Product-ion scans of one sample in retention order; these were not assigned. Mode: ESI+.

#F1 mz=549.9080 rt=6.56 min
(534.954,100),(89.061,81),(95.088,60),(263.233,33),(313.150,27),(548.353,25),(511.311,23),(177.173,23),(483.062,22),(133.094,22),(301.302,21),(381.182,19),(377.204,18),(509.283,18),(531.332,17),(525.369,17),(163.111,17),(534.390,17),(405.261,16),(261.147,16),(399.280,15),(109.105,14)

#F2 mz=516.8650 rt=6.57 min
(281.165,100),(133.088,79),(238.146,50),(333.200,50),(307.111,47),(184.074,44),(363.165,34),(375.202,32),(479.313,31),(210.108,26),(177.115,25)

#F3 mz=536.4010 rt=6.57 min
(133.088,100),(281.168,97),(89.060,90),(283.165,41),(519.297,28),(289.154,27),(520.322,25),(325.202,24),(177.103,23),(222.814,22),(304.045,21),(495.335,21),(155.028,20),(496.292,19),(327.181,19),(387.213,18),(132.082,18),(418.988,18),(459.287,17),(497.272,17),(365.167,16)

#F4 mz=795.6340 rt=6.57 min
(184.075,100),(780.550,11),(125.003,6)

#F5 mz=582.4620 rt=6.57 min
(582.458,100),(306.279,20),(564.538,6),(305.275,5),(304.263,5),(301.210,5),(565.541,5),(344.304,4),(300.286,4),(282.273,3),(324.299,3),(303.229,3),(133.084,3),(324.282,2),(546.530,2),(322.268,2),(308.292,2),(307.264,2),(283.164,2),(566.508,2),(264.262,1),(473.283,1)

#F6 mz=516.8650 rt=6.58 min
(238.142,100),(210.109,31),(307.099,30),(332.134,26),(363.168,26),(515.348,23),(475.323,20),(476.321,20),(135.125,20),(281.170,19),(459.310,18),(479.316,17),(478.300,16),(137.080,15),(344.142,15),(419.233,14),(431.284,13),(479.287,13),(302.250,12),(342.215,12),(254.245,11),(440.354,11)

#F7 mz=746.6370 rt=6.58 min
(89.058,100),(729.533,70),(177.113,55),(133.089,43),(221.139,37),(746.637,35),(87.114,21),(87.046,20),(619.400,19),(705.394,18),(147.121,18),(548.330,18),(576.333,18),(71.088,17),(547.336,17),(647.436,17),(539.322,16),(131.069,16),(117.092,15),(183.215,15),(319.217,14),(661.407,12)

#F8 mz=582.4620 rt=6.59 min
(582.457,100),(564.536,9),(565.539,4),(322.268,3),(304.267,3),(306.279,3),(301.219,3),(300.290,2),(566.486,2),(303.224,2),(324.288,2),(89.062,2),(307.283,2),(304.230,2),(121.103,2),(265.254,1),(302.218,1),(566.544,1),(576.318,1),(306.266,1),(546.529,1),(123.117,1)

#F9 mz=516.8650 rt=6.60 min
(475.320,100),(363.183,33),(476.402,28),(363.164,26),(364.171,24),(477.330,23),(479.298,21),(345.194,20),(476.309,19),(475.281,19),(485.358,17),(210.108,15),(238.137,15),(138.952,15),(419.231,15),(333.137,13),(397.266,13),(478.318,10),(477.282,10),(145.105,9),(186.103,9),(377.212,9)

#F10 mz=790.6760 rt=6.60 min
(89.062,100),(773.556,81),(133.086,56),(184.082,51),(125.002,44),(184.068,43),(117.095,29),(486.310,22),(774.548,21),(409.275,20),(177.109,18),(73.066,18),(591.365,18),(85.103,18),(223.146,18),(215.170,18),(788.686,16),(89.070,16),(391.348,15),(71.092,15),(353.219,14),(495.329,14)

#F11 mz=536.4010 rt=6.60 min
(177.116,100),(497.285,57),(87.049,43),(133.085,39),(536.396,34),(413.817,34),(518.366,27),(178.118,24),(135.117,23),(498.325,22),(320.266,19),(459.385,19),(494.277,18),(498.350,18),(184.939,16),(500.465,16),(290.183,15),(451.354,15),(499.379,15),(318.783,15),(177.130,15),(158.066,15)

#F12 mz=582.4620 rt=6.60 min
(582.456,100),(306.280,14),(564.531,13),(282.278,8),(300.290,6),(304.261,5),(565.542,5),(301.212,4),(324.288,4),(318.303,3),(264.268,3),(387.291,3),(293.092,3),(307.281,2),(564.578,2),(459.266,2),(437.200,2),(546.534,2),(565.310,2),(261.222,2),(133.085,2),(145.104,2)

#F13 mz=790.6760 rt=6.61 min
(89.061,100),(133.087,66),(87.044,29),(184.073,28),(773.557,26),(177.113,25),(503.309,10),(774.571,9),(221.137,8),(592.367,8),(565.326,7),(90.063,7),(591.367,7),(631.484,7),(73.065,7),(775.549,7),(437.333,6),(591.337,6),(353.212,5),(511.383,5),(400.072,5),(535.290,5)

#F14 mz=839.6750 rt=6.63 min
(839.570,100),(839.856,1)

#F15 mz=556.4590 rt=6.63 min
(89.060,100),(133.085,53),(539.414,28),(177.114,24),(541.476,21),(297.259,20),(117.088,20),(527.330,19),(173.134,16),(239.148,14),(318.240,13),(363.315,12),(320.250,11),(73.030,10),(523.449,10),(73.069,9),(517.477,9),(540.399,9),(295.220,9),(87.043,9),(213.191,9),(391.166,9)

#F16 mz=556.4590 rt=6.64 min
(89.062,100),(133.085,90),(469.267,69),(332.230,45),(541.465,31),(330.263,31),(539.308,29),(265.268,29),(318.233,28),(523.449,27),(155.089,26),(311.227,24),(177.115,24),(252.883,23),(335.284,23),(520.511,23),(318.251,22),(299.279,22),(387.151,22),(369.175,21),(553.426,21),(83.090,20)

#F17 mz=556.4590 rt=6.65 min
(133.088,100),(81.073,73),(311.251,63),(519.392,52),(221.141,51),(123.116,47),(277.213,45),(133.079,45),(403.358,42),(407.312,41),(89.062,38),(117.088,38),(540.480,37),(91.058,37),(159.196,36),(255.183,34),(261.118,34),(254.113,33),(149.134,31),(305.219,31),(371.347,29),(229.188,29)

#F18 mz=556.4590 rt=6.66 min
(403.353,100),(193.128,92),(363.322,92),(387.322,91),(541.457,91),(133.091,85),(89.062,83),(69.072,61),(499.323,58),(538.465,56),(542.472,55),(230.198,55),(276.216,55),(415.378,55),(361.312,51),(319.255,50),(149.127,50),(256.261,48),(371.232,48),(327.235,47),(177.107,44),(527.338,41)

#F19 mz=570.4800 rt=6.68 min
(89.061,100),(133.086,68),(371.226,65),(177.117,58),(554.432,37),(553.426,31),(372.234,30),(327.209,21),(134.092,17),(73.069,10),(552.047,10),(570.483,9),(553.824,8),(239.152,8),(460.326,7),(409.148,6),(221.134,6),(178.199,6),(174.095,6),(371.323,6),(521.436,6),(373.231,6)

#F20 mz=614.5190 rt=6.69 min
(89.061,100),(133.087,66),(597.454,44),(415.253,21),(177.111,20),(598.460,19),(540.396,9),(172.990,8),(134.086,8),(491.401,8),(597.400,7),(335.219,7),(277.214,7),(371.226,7),(321.243,6),(183.216,6),(131.068,5),(71.084,5),(290.201,4),(341.136,4),(487.368,4),(87.044,4)

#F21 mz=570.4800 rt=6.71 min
(133.087,100),(89.061,74),(553.434,62),(371.227,42),(177.113,38),(554.436,34),(221.138,10),(327.201,9),(372.234,9),(177.096,5),(239.140,5),(315.120,5),(373.243,4),(87.046,4),(175.096,4),(265.163,4),(221.161,4),(317.126,4),(71.089,3),(90.061,3),(265.269,3),(466.376,3)

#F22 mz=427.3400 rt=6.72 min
(409.347,100),(410.356,20),(83.088,19),(385.350,15),(97.103,15),(391.330,13),(271.200,13),(264.235,11),(165.090,11),(175.110,11),(251.098,10),(83.081,9),(203.147,9),(205.123,9),(121.100,8),(159.121,8),(283.239,7),(392.332,7),(253.199,7),(197.125,6),(189.127,6),(161.131,6)

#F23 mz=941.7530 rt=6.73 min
(685.375,100),(659.365,31),(686.381,24),(687.385,17),(660.386,17),(523.334,14),(686.296,14)

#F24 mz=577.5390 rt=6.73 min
(265.263,100),(301.216,64),(535.353,62),(81.072,52),(276.184,41),(151.149,32),(109.102,28),(575.424,26),(145.100,24),(123.113,22),(320.161,21),(135.121,21),(311.299,21)

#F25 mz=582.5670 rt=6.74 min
(564.537,100),(565.539,41),(282.279,29),(300.291,20),(318.299,15),(301.218,14),(566.542,13),(304.264,12),(264.267,12),(322.279,8),(546.526,8),(95.079,7),(283.283,5),(265.247,5),(305.245,5),(307.260,5),(301.293,5),(564.743,5),(107.089,4),(354.360,4),(135.126,3),(270.268,3)

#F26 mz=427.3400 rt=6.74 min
(409.344,100),(83.085,40),(391.334,39),(215.133,36),(253.191,25),(411.352,21),(138.056,21),(203.106,20),(165.094,20),(121.035,17),(385.340,16),(287.199,15),(137.096,15),(191.102,14),(243.224,13),(271.210,13),(269.183,12),(289.214,11),(166.048,11),(201.110,11),(199.145,10),(81.066,10)

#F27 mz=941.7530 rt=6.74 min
(685.381,100),(523.330,43),(660.367,32),(927.737,32),(173.142,14),(686.390,14),(659.355,12)

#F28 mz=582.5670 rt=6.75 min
(564.536,100),(300.290,39),(565.553,26),(547.524,25),(301.215,23),(565.522,19),(326.253,17),(282.280,17),(264.270,14),(265.248,10),(318.301,9),(566.546,9),(304.266,9),(306.281,9),(177.175,8),(324.289,7),(528.513,7),(247.241,6),(546.504,5),(313.276,5),(282.266,5),(211.213,5)

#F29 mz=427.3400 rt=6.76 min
(409.349,100),(410.347,60),(253.195,44),(165.090,39),(145.106,38),(385.340,34),(166.049,31),(341.018,29),(83.088,28),(391.343,24),(408.348,22),(227.147,18),(307.243,16),(139.149,15),(325.266,15),(137.092,13),(133.100,13),(324.321,12),(410.482,11),(243.173,11),(241.189,10),(173.097,10)

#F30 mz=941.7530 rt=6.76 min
(685.378,100),(659.375,21),(779.556,19),(659.341,15),(687.376,14),(599.240,13),(660.372,12),(685.417,10),(686.375,10),(527.199,9),(315.274,9),(631.510,8)

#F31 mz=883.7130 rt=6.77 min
(797.111,100),(865.669,94),(313.281,88),(315.264,57),(93.070,47),(454.264,47),(248.244,43),(491.545,43),(421.221,41),(91.055,38),(287.199,37),(555.353,33),(618.367,33),(629.475,33),(194.116,31),(245.139,31),(543.329,31),(867.612,31),(117.070,29),(507.365,27)

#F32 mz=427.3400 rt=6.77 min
(409.351,100),(385.347,43),(341.023,34),(271.208,25),(270.198,24),(341.004,22),(191.104,21),(218.096,16),(307.243,15),(135.115,12),(185.130,12),(315.226,11),(382.376,11),(412.323,11),(408.377,11),(163.145,11),(289.223,11),(409.408,11),(411.250,11),(384.303,10),(275.196,9),(342.015,9)

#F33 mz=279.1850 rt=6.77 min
(201.041,100),(201.052,70),(242.248,43),(81.072,38),(245.229,37),(137.138,33),(137.126,28),(149.134,28),(165.131,27),(243.206,27),(202.055,26),(191.143,24),(261.218,21),(109.102,21),(177.117,18),(173.135,17),(187.153,16),(95.081,15),(219.213,15),(168.177,15),(159.119,14),(135.084,12)

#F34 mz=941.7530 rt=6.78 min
(685.405,100),(685.364,95),(156.104,43),(686.388,37),(507.397,34),(659.358,28),(659.330,27)

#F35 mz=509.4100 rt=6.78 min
(457.282,100),(401.222,27),(461.248,20),(359.134,16),(467.291,16),(295.161,15),(79.056,14),(228.045,11),(389.328,11),(199.056,11),(315.117,10),(400.183,10),(255.158,10),(289.021,10),(341.182,9),(133.087,9),(239.137,8),(387.236,8),(81.080,8),(197.133,8),(209.106,7),(416.358,7)

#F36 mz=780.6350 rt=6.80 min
(184.074,100),(185.076,8),(125.000,6),(86.099,3),(184.025,3),(173.133,2),(778.518,2),(87.106,2),(123.125,2),(368.231,2),(428.415,2),(277.221,1),(60.080,1),(441.343,1),(184.220,1),(480.361,1),(86.092,1),(265.279,1),(119.093,1),(313.277,1),(520.310,1),(123.112,1)

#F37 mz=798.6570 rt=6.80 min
(184.073,100),(780.552,15),(125.002,9),(186.078,5),(86.100,5),(519.299,5),(86.092,4),(614.314,3),(87.046,3),(781.542,2),(783.575,2),(185.073,2),(521.336,2),(796.556,2),(180.785,2),(798.666,1),(313.258,1),(781.567,1),(158.036,1),(461.189,1),(503.325,1),(519.269,1)

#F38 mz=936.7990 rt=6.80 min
(339.289,100),(577.518,97),(313.274,83),(578.521,37),(314.279,19),(340.293,19),(579.527,9),(508.413,5),(315.284,4),(85.029,3),(339.197,3),(125.129,3),(530.466,2),(95.085,2),(749.665,2),(110.103,2),(582.155,2),(341.286,2),(577.886,2),(315.296,2),(567.366,2),(580.540,2)

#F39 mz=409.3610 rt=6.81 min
(191.181,100),(121.104,95),(81.070,80),(123.119,70),(135.118,64),(201.165,60),(157.096,56),(173.136,54),(339.311,54),(202.105,52),(95.086,48),(109.103,48),(133.099,47),(258.224,47),(353.315,46),(229.199,46),(149.131,44),(141.854,42),(199.145,42),(137.131,37),(213.170,37),(244.212,37)

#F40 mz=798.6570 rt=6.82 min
(184.073,100),(780.545,11),(185.077,8),(780.586,6),(518.084,6),(781.564,6),(86.098,6),(629.494,5),(321.240,4),(184.161,3),(124.997,2),(512.342,2),(215.143,2),(166.054,2),(519.293,2),(125.006,2),(782.589,2),(185.089,2),(219.145,1),(186.077,1),(537.458,1),(281.245,1)

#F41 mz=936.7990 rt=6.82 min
(577.519,100),(339.288,88),(313.273,71),(578.518,35),(340.295,21),(314.275,14),(579.530,5),(135.116,4),(315.281,3),(579.510,3),(265.265,2),(921.960,2),(313.384,2),(341.290,2),(580.518,2),(694.525,2),(239.248,2),(86.102,2),(150.136,2),(309.812,1),(127.042,1),(243.209,1)

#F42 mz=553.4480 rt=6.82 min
(457.286,100),(513.357,54),(513.336,36),(458.301,23),(514.363,18),(458.285,15),(500.337,11),(499.357,10),(89.059,10),(445.243,9),(401.221,7),(458.254,7),(300.218,7),(536.502,7),(515.201,6),(514.513,6),(459.287,6),(401.235,5),(137.100,5),(483.466,5),(518.443,5),(447.336,5)

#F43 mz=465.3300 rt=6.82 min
(285.292,100),(254.248,96),(133.089,47),(267.275,39),(89.062,26),(177.112,22),(131.069,16),(377.329,16),(137.098,16),(307.265,13),(423.198,13),(193.156,13),(105.068,11),(343.154,11),(167.041,11),(175.157,10),(448.376,10),(121.097,9),(213.032,9),(268.215,9),(255.263,8),(349.228,8)

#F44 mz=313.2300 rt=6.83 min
(97.098,100),(257.250,64),(112.120,42),(287.230,39),(239.241,38),(71.089,34),(240.260,30),(95.084,24),(159.141,22),(85.104,20),(135.115,20),(271.286,18),(93.066,17),(271.202,16),(300.245,16),(245.159,15),(109.063,15),(123.114,15),(271.066,15),(81.067,14),(284.296,13),(89.061,13)

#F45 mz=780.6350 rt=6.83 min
(184.074,100),(124.999,11),(86.096,10),(185.074,5),(86.104,3),(118.033,2),(502.319,2),(184.165,2),(663.373,2),(169.080,2),(424.346,2),(243.181,2),(762.627,1),(203.107,1),(284.266,1),(348.222,1),(517.389,1),(749.503,1),(463.310,1),(481.362,1),(519.315,1),(429.118,1)

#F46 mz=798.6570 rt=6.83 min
(184.074,100),(780.558,12),(124.996,11),(86.096,10),(456.343,8),(783.548,7),(781.568,7),(591.477,5),(796.552,5),(780.527,5),(782.592,4),(60.082,3),(479.345,3),(243.214,3),(610.492,2),(104.108,2),(378.205,2),(524.447,2),(145.104,2),(520.318,2),(599.547,2),(185.073,2)

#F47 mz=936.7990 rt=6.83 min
(577.521,100),(313.272,64),(339.291,56),(578.526,34),(314.275,23),(578.492,15),(340.294,9),(579.534,6),(315.277,5),(257.240,3),(850.599,3),(341.293,3),(222.229,3),(340.278,3),(577.466,3),(452.103,2),(83.084,2),(171.121,2),(578.650,2),(85.030,2),(580.538,2),(73.027,2)

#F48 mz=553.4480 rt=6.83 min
(457.282,100),(513.362,60),(513.335,34),(457.311,28),(458.288,23),(459.277,15),(444.287,15),(133.088,14),(458.458,12),(520.424,11),(375.296,10),(514.373,9),(514.350,8),(457.478,8),(499.329,7),(535.294,7),(247.092,7),(243.128,6),(534.408,6),(327.229,5),(365.247,5),(373.311,5)

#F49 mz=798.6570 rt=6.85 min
(184.073,100),(185.081,14),(781.555,8),(125.001,7),(86.097,6),(780.542,4),(184.160,4),(184.191,3),(520.308,2),(104.108,2),(782.545,2),(520.327,2),(293.203,2),(333.288,2),(796.552,2),(331.181,2),(780.577,1),(473.335,1),(725.568,1),(123.054,1)

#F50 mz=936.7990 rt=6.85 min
(313.271,100),(577.515,96),(339.289,73),(578.521,27),(340.292,19),(313.248,12),(314.271,11),(578.499,9),(579.532,8),(257.245,6),(85.031,3),(577.450,2),(265.253,2),(342.309,2),(163.154,2),(522.355,2),(548.335,2),(457.319,1),(315.047,1),(341.291,1),(921.745,1),(314.292,1)

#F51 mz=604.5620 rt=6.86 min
(322.271,100),(340.286,15),(323.281,10),(341.285,9),(589.490,5),(323.265,4),(271.247,4),(214.150,4),(409.345,3),(214.136,3),(551.076,3),(547.357,3),(478.394,3),(588.726,3),(133.100,2),(478.358,2),(566.392,2),(121.098,2),(196.130,2),(224.210,2),(304.267,2),(377.251,2)

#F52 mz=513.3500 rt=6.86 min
(457.283,100),(458.287,39),(513.350,33),(458.256,29),(459.282,17),(459.303,14),(403.233,13),(471.352,12),(401.231,11),(401.212,10),(363.167,9),(457.313,9),(307.115,8),(121.098,8),(363.183,7),(434.368,6),(475.245,5),(481.385,5),(318.230,5),(346.162,5),(389.176,4),(472.263,4)

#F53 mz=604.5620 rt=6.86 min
(322.273,100),(340.288,14),(323.272,14),(341.294,7),(304.257,5),(323.289,5),(574.259,4),(324.271,3),(95.088,3),(214.145,3),(305.212,2),(589.489,2),(322.364,2),(349.143,2),(207.103,2),(304.378,2),(478.392,2),(279.227,2),(577.329,2),(584.703,2),(135.087,2),(198.145,2)

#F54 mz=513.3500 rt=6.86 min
(457.281,100),(363.164,43),(513.352,33),(401.228,28),(458.294,28),(419.231,10),(307.104,10),(457.312,10),(121.106,9),(363.192,8),(460.290,8),(471.329,7),(315.233,6),(364.173,6),(478.411,5),(119.089,5),(307.121,5),(459.306,5),(419.244,5),(133.090,4),(402.237,4),(173.135,4)

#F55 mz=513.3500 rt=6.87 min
(457.290,100),(403.231,17),(458.292,15),(251.054,15),(459.311,14),(193.069,12),(267.217,9),(89.058,9),(307.103,9),(307.090,9),(460.308,8),(463.436,7),(416.359,7),(495.413,7),(401.244,7),(484.257,6),(498.404,6),(475.292,6),(364.182,6),(407.242,5),(231.139,5),(173.087,5)

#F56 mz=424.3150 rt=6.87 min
(165.090,100),(203.106,39),(205.125,17),(281.211,15),(164.087,11),(218.121,10),(191.104,9),(251.194,8),(166.096,8),(206.135,8),(203.199,8),(137.095,8),(179.108,8),(136.092,7),(379.288,7),(138.136,7),(217.164,6),(204.110,6),(169.074,6),(121.103,5),(367.238,5),(193.153,5)

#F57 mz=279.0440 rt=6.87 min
(201.051,100),(135.120,63),(224.974,48),(125.096,46),(202.083,31),(110.104,31),(237.081,28),(197.037,27),(243.202,19),(137.126,17),(81.067,15),(201.035,15),(93.069,14),(223.180,14),(261.216,12),(263.237,12),(105.069,12),(241.100,11),(149.128,10),(95.087,10),(133.105,10),(242.243,10)

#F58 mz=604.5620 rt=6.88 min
(322.273,100),(340.282,36),(323.277,23),(279.231,8),(214.147,7),(135.123,7),(470.343,7),(149.132,6),(323.252,6),(278.225,6),(324.290,6),(263.159,4),(124.125,4),(95.087,3),(62.057,3),(313.311,3),(181.123,3),(196.124,3),(553.448,3),(87.042,2),(325.288,2),(506.460,2)

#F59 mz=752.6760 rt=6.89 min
(262.253,100),(572.535,40),(574.553,38),(573.549,18),(263.258,14),(245.231,13),(590.559,13),(591.556,9),(512.902,7),(561.548,7),(95.079,7),(280.269,6),(590.539,5),(519.383,5),(119.083,5),(473.354,5),(408.365,4),(573.478,4),(575.546,3),(355.155,3),(285.231,3),(328.325,3)

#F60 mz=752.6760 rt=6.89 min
(262.253,100),(572.541,57),(590.537,16),(622.432,14),(573.531,14),(264.250,11),(575.556,10),(133.098,10),(591.563,10),(175.960,9),(263.252,9),(574.560,7),(95.082,7),(560.536,7),(250.256,7),(574.530,6),(233.222,6),(147.109,6),(573.553,6),(436.169,5),(329.331,5),(654.510,5)

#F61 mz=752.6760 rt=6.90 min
(262.251,100),(572.541,39),(573.536,23),(263.255,21),(574.564,18),(574.535,16),(575.560,10),(250.256,9),(370.327,8),(574.506,7),(561.535,6),(280.266,6),(280.255,6),(424.318,6),(590.540,6),(142.162,6),(329.317,5),(149.135,5),(69.068,5),(576.558,4),(455.329,4),(262.274,4)

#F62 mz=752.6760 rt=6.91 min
(262.252,100),(572.536,65),(572.556,23),(574.544,21),(573.545,13),(590.548,10),(263.260,8),(280.261,8),(472.364,6),(196.209,6),(575.553,6),(69.068,5),(250.253,5),(149.137,5),(233.226,5),(279.232,5),(560.550,4),(206.169,4),(301.221,4),(410.333,4),(328.317,4),(247.244,3)

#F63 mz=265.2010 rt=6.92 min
(247.243,100),(95.085,42),(165.162,29),(135.120,23),(163.149,22),(93.068,21),(248.242,21),(121.102,20),(191.185,20),(247.259,15),(210.182,14),(107.091,13),(109.107,13),(223.210,13),(149.129,10),(111.118,8),(81.066,8),(84.088,7),(209.197,7),(113.093,6),(137.134,6),(162.100,6)

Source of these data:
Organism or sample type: Lecanicillium psalliotae
Mass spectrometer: Xevo TQ MS
Strain: H35
Medium: white rice
Dataset: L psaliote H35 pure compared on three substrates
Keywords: Hyperparasite fungi
Repository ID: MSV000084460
